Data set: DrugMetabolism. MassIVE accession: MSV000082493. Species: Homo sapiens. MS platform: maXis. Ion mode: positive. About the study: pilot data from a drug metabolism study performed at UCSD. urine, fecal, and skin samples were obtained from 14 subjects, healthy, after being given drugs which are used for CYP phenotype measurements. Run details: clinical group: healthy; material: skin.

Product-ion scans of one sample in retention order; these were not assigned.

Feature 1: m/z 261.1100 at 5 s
```text
261.111/100
251.940/4
```

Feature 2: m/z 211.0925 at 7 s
```text
149.057/100
105.029/42
150.062/25
93.066/7
97.062/6
166.056/6
127.069/4
```

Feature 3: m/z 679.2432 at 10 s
```text
365.136/100
337.101/33
366.139/26
338.106/13
339.121/6
367.131/6
443.445/5
619.160/5
557.411/5
```

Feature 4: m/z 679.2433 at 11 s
```text
365.137/100
337.105/68
366.135/31
338.105/15
462.049/6
602.787/4
625.090/4
527.377/4
589.146/4
439.067/4
```

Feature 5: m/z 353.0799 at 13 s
```text
353.079/100
272.068/58
203.052/31
304.996/16
264.069/9
219.028/9
300.917/9
248.980/9
246.950/7
309.006/7
226.953/6
241.035/6
161.026/5
174.938/5
```

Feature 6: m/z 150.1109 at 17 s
```text
150.110/100
132.099/12
128.023/3
105.029/2
137.026/2
110.006/1
132.062/1
88.070/1
106.032/1
139.992/1
130.040/1
102.048/1
103.057/1
131.060/1
```

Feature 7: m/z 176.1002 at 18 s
```text
159.075/100
176.102/28
128.020/11
133.013/9
115.082/8
129.014/8
119.017/8
112.070/7
112.023/6
116.069/6
132.024/6
139.002/5
141.021/5
149.047/5
```

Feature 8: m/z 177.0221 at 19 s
```text
159.075/100
113.068/44
128.023/14
116.066/13
107.013/12
150.018/12
123.021/11
110.011/9
114.071/9
133.093/9
164.034/9
170.984/9
143.994/8
163.019/8
```

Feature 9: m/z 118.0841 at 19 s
```text
118.084/100
115.033/12
100.036/10
100.007/7
```

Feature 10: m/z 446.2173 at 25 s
```text
132.099/100
149.056/17
86.090/12
337.109/6
133.103/5
238.062/4
```

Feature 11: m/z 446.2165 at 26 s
```text
132.100/100
86.093/13
234.078/12
338.099/8
337.105/7
366.094/6
233.078/5
133.103/5
203.105/5
293.020/5
134.047/4
244.120/4
262.035/4
297.107/4
```

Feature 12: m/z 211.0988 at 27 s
```text
149.058/100
150.060/16
105.029/12
192.068/11
162.051/8
154.034/7
152.071/6
166.083/5
129.015/5
154.084/5
161.029/5
105.098/5
99.049/5
170.020/5
```

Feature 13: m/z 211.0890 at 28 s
```text
149.058/100
105.031/46
154.086/11
194.048/9
193.161/7
164.069/7
150.036/6
150.061/6
204.969/6
145.034/5
107.071/5
140.055/5
130.043/5
161.014/5
```

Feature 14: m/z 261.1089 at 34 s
```text
261.111/100
128.998/7
246.125/6
188.032/5
194.066/5
158.060/4
188.063/4
197.041/4
219.005/4
177.050/4
181.026/4
214.148/3
238.996/3
225.073/3
```

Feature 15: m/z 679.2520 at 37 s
```text
365.135/100
337.106/59
338.109/17
366.135/17
305.082/4
422.441/4
489.933/4
```

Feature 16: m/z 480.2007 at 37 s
```text
166.086/100
120.077/29
167.087/19
307.226/12
392.060/10
131.040/10
261.104/9
337.126/9
329.070/8
337.100/8
355.071/8
404.085/8
399.091/8
279.944/7
```

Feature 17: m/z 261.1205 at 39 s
```text
187.032/100
187.930/70
97.026/68
188.065/60
119.033/56
204.027/56
208.081/56
112.034/51
189.104/51
130.080/46
169.019/39
201.140/39
214.999/39
131.000/37
```

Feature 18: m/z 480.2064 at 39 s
```text
166.085/100
337.106/36
120.078/22
167.090/12
374.064/8
390.075/6
259.059/5
311.260/5
387.216/5
480.211/5
263.959/5
320.143/5
265.974/5
338.127/5
```

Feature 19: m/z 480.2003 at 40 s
```text
166.084/100
120.080/44
337.105/36
167.085/27
215.033/13
286.731/9
403.954/9
365.031/9
431.676/9
241.042/9
347.032/8
174.015/8
367.001/8
282.987/8
```

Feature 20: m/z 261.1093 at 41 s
```text
261.108/100
189.973/9
243.061/8
151.072/8
99.076/7
157.097/6
154.948/6
134.044/6
156.038/6
194.776/5
244.061/5
179.025/5
161.055/5
183.066/5
```

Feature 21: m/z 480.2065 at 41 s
```text
166.087/100
337.104/54
120.076/26
338.112/22
302.067/12
337.021/12
364.012/10
302.018/9
121.078/9
163.073/9
250.075/8
272.991/8
233.100/8
372.076/8
```

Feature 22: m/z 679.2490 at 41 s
```text
365.138/100
337.105/53
366.140/40
338.108/20
367.131/8
622.000/5
339.111/5
166.082/5
480.078/5
524.158/5
429.173/4
438.153/4
457.420/4
```

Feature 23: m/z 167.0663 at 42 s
```text
120.078/100
167.067/15
121.080/14
84.956/12
131.049/6
103.055/6
```

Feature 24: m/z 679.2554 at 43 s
```text
365.137/100
337.103/51
366.136/22
338.113/19
366.097/7
402.000/5
```

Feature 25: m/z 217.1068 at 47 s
```text
105.029/100
99.038/35
195.034/35
139.073/32
161.028/32
215.056/32
131.058/31
127.075/26
215.017/25
201.113/24
197.009/23
167.020/22
151.049/21
160.995/18
```

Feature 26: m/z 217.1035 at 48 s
```text
217.105/100
159.060/14
183.104/11
168.985/9
191.999/9
158.126/9
151.026/8
155.078/8
120.070/7
81.027/7
187.916/7
193.004/7
209.027/6
121.060/5
```

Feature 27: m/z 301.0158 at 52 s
```text
221.058/100
186.090/33
157.082/32
135.044/9
188.028/9
223.058/9
246.991/8
234.081/7
169.042/7
224.061/7
299.085/7
133.018/7
140.034/6
222.061/6
```

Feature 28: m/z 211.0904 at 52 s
```text
149.057/100
105.029/25
211.094/12
122.027/5
```

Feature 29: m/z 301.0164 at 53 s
```text
221.056/100
186.088/22
222.064/20
301.014/19
157.081/10
223.053/10
224.055/10
299.157/7
299.107/7
239.125/5
142.953/5
185.082/5
281.112/5
89.054/4
```

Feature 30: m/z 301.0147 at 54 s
```text
221.060/100
223.058/17
222.058/16
186.089/14
301.018/14
187.092/8
185.077/8
157.083/7
273.068/4
```

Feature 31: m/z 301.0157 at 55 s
```text
221.059/100
222.065/16
301.016/15
186.086/12
223.055/11
187.088/6
185.086/4
```

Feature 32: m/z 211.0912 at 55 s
```text
149.057/100
105.032/51
211.093/11
150.061/8
150.031/7
161.030/6
99.038/5
164.072/5
```

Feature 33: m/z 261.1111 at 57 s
```text
261.110/100
157.083/14
178.021/8
81.067/7
243.040/6
100.114/6
239.025/6
200.103/6
112.076/5
170.958/5
213.926/5
98.972/5
153.056/5
207.140/4
```

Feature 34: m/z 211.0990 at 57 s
```text
149.057/100
105.029/34
150.058/12
195.064/6
195.123/6
151.078/5
171.932/5
81.066/5
140.044/5
87.039/5
123.072/4
```

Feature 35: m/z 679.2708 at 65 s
```text
365.135/100
337.106/59
366.145/34
338.104/11
367.143/6
562.885/5
575.799/5
339.091/4
412.056/4
661.107/4
421.111/4
451.279/4
553.081/4
```

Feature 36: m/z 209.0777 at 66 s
```text
149.060/100
209.080/79
105.029/31
168.978/9
169.086/9
170.997/8
204.978/5
206.002/5
```

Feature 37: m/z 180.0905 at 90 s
```text
180.089/100
171.084/80
170.076/10
131.051/7
162.084/7
127.049/7
170.978/7
159.074/6
122.060/6
125.094/6
85.061/6
137.052/5
143.112/5
165.080/4
```

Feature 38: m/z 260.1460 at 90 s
```text
180.090/100
143.105/73
171.081/42
86.092/39
199.060/29
243.027/25
217.078/24
218.034/18
137.099/16
118.974/14
213.000/14
194.978/13
217.037/12
231.081/12
```

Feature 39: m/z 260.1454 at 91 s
```text
180.090/100
171.084/60
143.101/23
125.092/20
243.031/11
217.072/11
233.052/10
229.081/10
199.063/9
181.084/9
95.081/8
129.048/8
124.086/7
143.080/7
```

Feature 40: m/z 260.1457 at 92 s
```text
180.089/100
143.103/30
171.082/29
231.080/17
162.076/16
125.092/11
243.025/10
217.072/10
95.046/9
217.099/8
181.046/6
243.047/6
97.097/6
234.046/6
```

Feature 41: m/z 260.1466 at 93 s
```text
180.090/100
171.085/34
143.101/20
217.073/12
243.029/8
172.090/7
125.098/5
242.135/5
241.033/5
144.059/5
172.950/5
144.104/4
218.089/4
179.798/4
```

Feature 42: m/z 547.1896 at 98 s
```text
337.103/100
338.110/23
233.076/11
339.108/5
```

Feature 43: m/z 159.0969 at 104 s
```text
141.087/100
124.999/20
142.098/14
141.060/11
153.010/11
124.958/10
97.067/10
153.953/9
118.040/9
99.077/9
123.067/8
128.946/8
152.972/8
81.064/7
```

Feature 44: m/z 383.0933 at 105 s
```text
383.099/100
225.108/35
181.082/16
355.010/11
223.100/10
301.095/9
239.241/9
224.087/8
308.009/8
221.059/8
209.074/8
234.028/8
164.981/7
285.004/7
```

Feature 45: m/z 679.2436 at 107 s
```text
365.137/100
337.105/45
366.141/24
338.110/16
392.988/8
367.146/7
339.247/6
492.019/5
345.000/5
482.104/4
526.967/4
584.505/4
677.190/4
```

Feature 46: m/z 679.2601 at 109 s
```text
365.137/100
337.107/35
366.142/31
338.117/15
523.032/5
333.058/5
412.425/5
401.097/4
```

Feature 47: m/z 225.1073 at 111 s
```text
225.108/100
223.151/13
179.981/11
207.140/11
157.065/10
199.095/10
185.007/10
182.985/10
106.037/9
166.958/9
161.065/9
123.075/8
207.092/8
209.046/8
```

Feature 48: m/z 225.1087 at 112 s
```text
225.109/100
209.152/16
133.061/13
167.100/11
208.104/9
150.023/9
111.079/8
149.058/8
197.014/8
132.001/8
181.085/6
217.025/5
161.130/5
154.938/5
```

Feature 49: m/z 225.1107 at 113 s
```text
225.109/100
203.056/12
207.094/12
184.965/8
199.024/8
149.095/8
148.055/7
105.032/7
137.055/6
176.988/6
223.051/6
```

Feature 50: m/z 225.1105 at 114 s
```text
225.109/100
183.060/10
194.086/10
163.961/9
201.953/9
143.955/8
157.038/7
107.047/7
109.096/7
208.102/7
214.936/7
161.959/6
157.015/6
166.123/6
```

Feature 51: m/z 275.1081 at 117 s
```text
275.112/100
259.122/12
229.089/10
85.100/9
181.033/9
180.046/9
190.131/8
256.081/8
267.054/8
172.087/8
151.040/7
163.032/7
216.121/7
149.060/7
```

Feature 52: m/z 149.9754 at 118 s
```text
149.974/100
105.031/50
99.019/20
139.048/14
106.036/11
107.047/11
89.051/11
```

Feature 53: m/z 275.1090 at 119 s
```text
275.110/100
166.070/11
151.061/11
144.063/10
258.162/10
249.266/9
148.053/8
170.051/8
228.150/8
234.950/7
99.040/7
185.083/7
211.930/7
259.114/6
```

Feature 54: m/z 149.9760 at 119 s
```text
149.976/100
105.030/48
132.001/21
133.064/20
138.062/17
115.001/12
137.057/12
137.035/12
122.018/9
93.058/8
```

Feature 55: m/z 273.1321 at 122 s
```text
273.129/100
215.086/21
183.026/12
258.141/11
245.049/10
228.057/10
227.016/9
240.994/9
256.023/8
127.065/8
181.049/8
214.095/8
257.120/8
260.056/8
```

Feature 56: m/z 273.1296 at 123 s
```text
273.132/100
240.048/34
215.088/28
139.036/22
213.113/16
97.060/14
140.030/13
192.024/13
195.035/12
246.120/12
255.109/12
270.060/12
179.078/11
249.053/10
```

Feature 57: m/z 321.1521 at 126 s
```text
321.153/100
303.141/47
304.146/13
319.136/5
305.126/5
209.067/4
278.063/3
143.108/3
165.092/3
97.019/3
201.055/3
200.050/3
192.106/3
151.064/2
```

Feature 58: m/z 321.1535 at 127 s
```text
321.151/100
303.142/65
319.139/21
304.143/20
147.040/5
207.140/5
207.062/4
307.295/4
253.070/4
211.075/3
219.140/3
223.077/3
302.139/3
319.104/3
```

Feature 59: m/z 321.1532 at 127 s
```text
321.152/100
303.141/51
319.138/15
179.004/5
304.150/4
121.046/4
315.098/3
139.036/3
196.138/3
280.184/3
246.059/3
242.089/2
165.054/2
301.676/2
```

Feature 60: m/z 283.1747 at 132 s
```text
89.055/100
133.084/85
177.112/53
265.143/12
134.088/10
135.097/6
221.140/6
266.142/6
178.128/6
87.038/6
250.081/5
267.140/5
239.145/5
117.063/5
```

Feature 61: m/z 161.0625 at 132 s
```text
161.063/100
139.047/21
148.055/10
138.042/7
123.044/6
117.041/6
126.039/5
121.017/5
159.046/5
145.013/4
104.960/3
```

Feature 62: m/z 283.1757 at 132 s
```text
133.082/100
89.055/92
177.111/23
195.123/16
267.161/15
134.089/13
239.154/12
167.064/8
178.115/7
253.071/7
247.104/7
219.129/7
148.027/6
223.081/6
```

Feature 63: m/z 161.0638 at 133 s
```text
161.062/100
139.049/12
142.044/5
150.039/5
105.029/5
96.091/4
126.039/3
129.037/3
132.956/3
138.044/3
147.039/3
145.013/3
140.039/3
148.052/3
```

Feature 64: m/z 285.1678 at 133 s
```text
285.167/100
133.085/14
253.082/10
283.149/9
267.170/9
251.129/7
257.073/6
266.146/5
105.031/5
241.078/5
248.090/5
151.070/5
283.178/4
202.074/4
```

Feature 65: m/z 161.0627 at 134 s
```text
161.063/100
126.041/12
105.026/9
117.037/5
133.070/5
```

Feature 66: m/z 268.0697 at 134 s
```text
121.036/100
259.057/91
249.125/86
185.079/62
225.097/62
231.061/52
99.041/48
154.053/48
166.124/48
172.954/48
207.102/48
251.138/48
193.125/47
228.744/47
```

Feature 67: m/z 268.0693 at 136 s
```text
153.057/100
268.071/88
251.131/83
249.154/78
149.050/63
215.052/63
219.087/59
209.118/53
110.974/51
149.093/49
193.133/49
209.076/47
135.081/46
161.098/44
```

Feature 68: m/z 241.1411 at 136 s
```text
241.141/100
205.085/13
222.120/10
109.068/10
85.059/8
163.072/8
181.001/7
235.050/7
155.068/7
161.095/7
221.077/7
127.068/6
225.147/6
182.052/6
```

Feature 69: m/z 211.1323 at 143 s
```text
149.057/100
169.119/68
211.134/50
153.089/47
99.039/25
105.030/19
151.106/16
95.046/14
193.123/13
91.050/11
150.061/11
135.079/11
123.076/10
170.121/10
```

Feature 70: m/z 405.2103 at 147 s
```text
405.210/100
347.169/25
233.074/6
348.168/5
403.149/3
313.117/3
389.178/2
249.109/2
283.095/2
289.761/2
329.091/2
389.244/2
113.062/2
250.075/2
```

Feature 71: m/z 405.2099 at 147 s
```text
405.209/100
347.167/18
348.170/13
233.077/10
403.196/9
209.114/6
248.109/5
227.096/4
207.059/4
246.173/4
249.112/4
296.126/4
215.908/4
321.098/4
```

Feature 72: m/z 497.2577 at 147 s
```text
497.257/100
181.047/17
283.152/17
453.203/14
479.242/12
281.131/12
456.275/8
495.243/8
271.030/7
343.097/6
337.103/5
454.197/4
223.092/4
377.081/4
```

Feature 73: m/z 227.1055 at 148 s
```text
227.104/100
209.157/12
205.093/11
148.115/6
167.139/5
99.044/4
211.147/4
217.073/4
206.075/4
135.121/4
209.057/4
149.056/4
106.033/4
142.094/4
```

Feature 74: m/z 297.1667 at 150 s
```text
297.166/100
295.149/15
280.156/8
295.115/8
182.116/7
293.064/6
281.104/5
277.177/5
284.070/5
289.115/5
241.100/5
261.133/4
99.041/4
197.812/4
```

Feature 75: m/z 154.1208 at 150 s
```text
154.122/100
127.079/11
109.061/9
111.069/9
131.956/9
140.028/8
109.097/8
91.051/7
119.046/7
83.971/7
146.993/7
81.062/7
```

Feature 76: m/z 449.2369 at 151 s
```text
449.236/100
391.194/19
225.109/12
392.198/10
233.076/4
249.114/4
447.174/4
325.113/3
393.202/3
206.138/3
193.135/3
231.070/3
342.662/3
447.256/3
```

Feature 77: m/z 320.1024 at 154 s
```text
249.114/100
320.105/77
224.069/60
269.005/58
250.118/57
223.124/47
169.013/36
254.156/36
151.075/33
258.082/33
282.045/33
318.088/33
167.072/32
189.086/32
```

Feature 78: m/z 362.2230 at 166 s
```text
133.083/100
89.055/60
177.113/43
102.065/40
155.095/29
221.139/18
124.079/15
163.076/13
80.050/13
199.123/10
134.085/10
168.105/9
309.184/9
336.157/9
```

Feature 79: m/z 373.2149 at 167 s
```text
211.170/100
193.156/44
135.114/25
89.056/17
175.148/16
109.096/15
166.088/13
137.094/13
144.075/11
119.083/7
133.100/7
139.110/7
135.076/6
151.150/5
```

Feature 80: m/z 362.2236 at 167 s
```text
133.083/100
89.055/53
155.095/29
177.112/27
102.065/27
163.072/27
124.077/20
345.172/12
265.176/12
303.063/11
174.111/11
360.171/10
223.128/10
346.237/10
```

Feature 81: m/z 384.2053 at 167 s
```text
384.207/100
133.083/78
89.055/45
177.112/34
124.078/13
102.064/13
155.098/12
149.058/8
382.199/7
382.227/7
144.075/6
381.701/6
199.123/5
137.096/4
```

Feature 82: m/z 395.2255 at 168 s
```text
89.055/100
133.083/85
177.111/76
144.074/73
166.089/69
188.102/69
393.191/33
210.118/29
232.129/18
221.137/15
155.096/14
175.097/10
393.118/9
245.069/8
```

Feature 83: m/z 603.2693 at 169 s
```text
415.165/100
416.169/19
263.079/15
245.068/13
227.059/7
433.176/6
```

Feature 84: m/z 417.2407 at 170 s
```text
133.084/100
166.088/75
89.056/62
144.074/59
188.103/58
177.111/39
415.162/30
210.116/29
263.079/26
221.137/21
245.071/21
155.096/13
195.121/11
415.098/9
```

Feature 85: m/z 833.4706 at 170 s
```text
833.472/100
831.241/2
829.523/2
181.049/2
255.130/1
409.213/1
343.110/1
806.369/1
161.094/1
335.185/1
376.728/1
209.130/1
445.101/1
831.046/1
```

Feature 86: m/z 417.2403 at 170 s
```text
144.075/100
133.084/97
89.055/77
166.088/65
177.114/37
210.113/37
415.165/33
175.095/32
415.186/31
221.139/30
417.242/23
124.075/23
217.104/23
167.070/20
```

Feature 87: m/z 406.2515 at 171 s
```text
133.083/100
89.055/66
177.110/38
124.079/22
155.095/21
102.065/18
164.101/16
389.180/14
80.051/12
178.115/9
390.235/8
134.034/7
209.076/7
391.178/7
```

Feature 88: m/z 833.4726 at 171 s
```text
833.469/100
831.232/8
313.083/4
796.155/4
177.088/4
795.494/3
765.191/3
780.981/3
643.368/3
732.210/3
427.254/3
433.217/3
141.089/3
169.100/3
```

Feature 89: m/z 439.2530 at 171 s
```text
89.055/100
133.083/80
177.111/59
166.090/58
144.075/56
210.115/42
188.102/39
221.136/31
232.128/19
437.217/17
155.096/13
199.126/11
437.249/11
254.147/11
```

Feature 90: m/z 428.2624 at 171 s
```text
133.083/100
89.056/87
177.111/47
155.098/36
124.078/21
199.122/21
87.040/19
221.137/14
102.066/13
80.050/12
146.092/12
168.105/11
426.253/9
243.153/7
```

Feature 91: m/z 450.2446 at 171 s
```text
450.246/100
447.736/10
447.237/5
448.243/4
177.110/3
439.252/3
144.075/3
133.084/2
89.056/2
439.292/2
439.756/1
210.122/1
233.078/1
188.101/1
```
